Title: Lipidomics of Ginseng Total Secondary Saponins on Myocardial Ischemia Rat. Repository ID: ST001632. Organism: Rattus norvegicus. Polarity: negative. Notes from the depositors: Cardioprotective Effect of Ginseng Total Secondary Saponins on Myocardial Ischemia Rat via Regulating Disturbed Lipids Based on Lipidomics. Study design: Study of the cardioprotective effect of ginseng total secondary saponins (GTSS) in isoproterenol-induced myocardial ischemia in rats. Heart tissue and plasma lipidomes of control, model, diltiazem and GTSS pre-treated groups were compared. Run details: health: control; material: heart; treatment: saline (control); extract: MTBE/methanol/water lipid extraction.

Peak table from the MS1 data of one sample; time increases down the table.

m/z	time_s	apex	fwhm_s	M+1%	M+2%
552.309	447	6.5e3	5	-	-
504.309	448	9.2e3	5	-	-
1151.651	448	9.1e3	4	-	-
565.324	448	8.1e3	5	-	-
581.320	448	3.7e3	4	-	-
596.298	450	9.8e3	5	-	-
1199.651	450	6.4e3	8	-	-
524.254	451	5.5e3	9	-	-
605.320	451	3.9e3	4	-	-
565.831	451	2.6e3	4	-	-
555.272	452	6.1e3	4	-	-
1071.543	453	8.3e3	5	-	-
533.804	453	6.6e3	4	-	-
572.298	454	6.5e3	7	-	-
1050.605	454	5.3e3	5	-	-
1091.609	455	1.0e4	12	67	-
476.271	455	7.2e3	4	-	-
1028.570	456	6.5e3	8	-	-
512.781	456	4.4e3	6	-	-
596.298	457	6.6e3	6	-	-
1026.533	457	3.8e3	9	-	-
1087.595	459	5.2e3	4	-	-
552.308	459	4.4e3	5	-	-
621.303	460	6.0e3	9	-	-
504.309	460	5.6e3	5	-	-
836.585	460	5.5e3	12	-	-
521.804	460	4.3e3	9	-	-
828.553	460	3.3e3	11	-	-
1025.530	461	6.7e3	13	-	-
1044.577	461	3.9e3	12	-	-
855.584	461	1.7e3	6	-	-
524.287	462	7.9e3	5	-	-
524.292	462	6.3e3	5	-	-
524.302	462	5.3e3	5	-	-
524.295	462	4.9e3	6	-	-
524.248	462	3.8e3	13	-	-
524.311	462	3.8e3	5	-	-
524.325	462	3.2e3	12	-	-
534.306	462	2.7e3	4	-	-
524.179	462	2.5e3	4	-	-
